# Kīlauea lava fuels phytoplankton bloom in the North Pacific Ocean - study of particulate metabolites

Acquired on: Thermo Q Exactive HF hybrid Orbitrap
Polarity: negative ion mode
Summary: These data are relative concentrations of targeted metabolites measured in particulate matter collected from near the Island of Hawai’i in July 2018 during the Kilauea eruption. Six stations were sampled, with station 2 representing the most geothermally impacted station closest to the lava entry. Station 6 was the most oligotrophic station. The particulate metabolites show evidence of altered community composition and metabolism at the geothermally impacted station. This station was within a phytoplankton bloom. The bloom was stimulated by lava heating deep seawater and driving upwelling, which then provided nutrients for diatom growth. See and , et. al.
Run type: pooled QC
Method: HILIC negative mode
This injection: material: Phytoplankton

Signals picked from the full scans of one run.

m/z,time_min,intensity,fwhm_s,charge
60.9794,7.74,1.0e5,13,-
96.9838,7.75,1.0e5,8,-
60.9757,7.75,9.9e4,21,-
272.8840,7.75,8.7e4,7,-
194.9396,7.75,8.5e4,19,-
235.1213,7.75,8.2e4,15,-
115.0391,7.77,8.7e4,6,-
61.0359,7.80,2.2e5,41,-
238.8702,7.80,1.2e5,64,-
60.9801,7.82,1.3e5,11,-
227.7794,7.83,1.5e5,91,-
227.7831,7.85,1.2e5,37,-
148.1124,7.85,8.5e4,5,-
108.9865,7.85,6.7e4,6,-
144.0294,7.86,6.8e4,8,-
267.0741,7.88,3.3e5,19,-
312.9828,7.88,1.0e5,5,-
61.0368,7.88,9.8e4,9,-
150.9374,7.88,9.2e4,39,-
109.0049,7.89,2.6e5,10,-
60.9475,7.89,2.5e5,43,-
283.6296,7.89,9.7e4,404,-
60.9571,7.91,2.1e5,18,-
61.0270,7.92,2.1e5,37,-
338.9100,7.92,1.2e5,29,-
268.0715,7.92,1.2e5,25,-
214.8326,7.92,1.1e5,30,-
129.0911,7.92,1.1e5,51,-
155.0012,7.95,2.0e5,7,-
60.9734,7.95,1.3e5,18,-
426.8391,7.95,1.3e5,7,-
292.8919,7.95,1.1e5,12,-
60.9672,7.97,2.8e5,24,-
107.9331,7.97,1.4e5,13,-
237.8714,7.97,1.2e5,40,-
239.8713,7.97,8.8e4,17,-
117.0911,7.97,8.3e4,21,-
136.0394,7.98,1.4e5,14,-
212.8726,7.98,6.5e4,7,-
203.0824,8.00,2.0e5,12,-
109.0397,8.00,1.8e5,9,-
60.9784,8.00,1.0e5,9,-
154.0866,8.00,7.7e4,22,-
96.9837,8.03,1.3e5,17,-
87.0076,8.03,8.6e4,37,-
212.8346,8.05,9.7e4,34,-
107.0352,8.06,3.1e5,6,-
105.9349,8.06,2.4e5,53,-
227.2012,8.06,6.2e4,10,-
102.0550,8.08,1.3e5,93,-
206.1012,8.08,7.2e4,16,-
60.9745,8.09,1.4e5,24,-
61.0103,8.09,1.2e5,9,-
98.0236,8.09,9.7e4,33,-
428.8369,8.09,8.9e4,7,-
121.0649,8.09,8.4e4,9,-
140.9647,8.11,8.2e4,22,-
194.9396,8.14,8.5e4,16,-
77.9685,8.15,1.6e5,111,-
61.0196,8.15,7.6e4,5,-
266.0385,8.15,6.2e4,6,-
345.1309,8.17,1.8e5,14,-
232.9248,8.18,2.4e5,21,-
338.9099,8.18,1.2e5,10,-
161.0449,8.18,9.8e4,34,-
60.9673,8.20,2.9e5,20,-
174.9541,8.20,2.2e5,21,-
180.0522,8.20,2.1e5,12,-
165.0399,8.20,9.3e4,27,-
115.0390,8.20,6.7e4,11,-
366.0357,8.20,5.2e4,7,-
214.0805,8.22,2.9e5,68,-
146.0451,8.22,2.0e5,9,-
83.0239,8.22,1.1e5,5,-
118.9259,8.22,5.0e4,8,-
242.0786,8.23,2.2e5,12,-
210.0593,8.23,2.1e5,25,-
411.0902,8.23,7.6e4,8,-
211.2818,8.23,7.0e4,22,-
426.8393,8.25,1.1e5,25,-
214.8326,8.25,8.1e4,27,-
188.0925,8.25,6.4e4,10,-
206.1630,8.25,5.8e4,9,-
125.8990,8.26,2.0e5,35,-
208.9343,8.26,1.2e5,51,-
428.8371,8.26,7.9e4,15,-
346.8724,8.28,2.1e5,39,-
235.9538,8.28,1.5e5,37,-
120.0445,8.28,8.1e4,9,-
134.9597,8.29,1.3e5,49,-
292.8920,8.29,9.0e4,20,-
83.0239,8.31,2.6e5,3,-
107.0353,8.31,2.5e5,5,-
148.9611,8.31,1.2e5,28,-
91.0290,8.31,1.1e5,6,-
103.9979,8.31,1.0e5,53,-
127.8964,8.31,8.8e4,24,-
61.0089,8.32,1.1e5,6,-
192.9110,8.32,8.7e4,18,-
179.0557,8.32,6.9e4,7,-
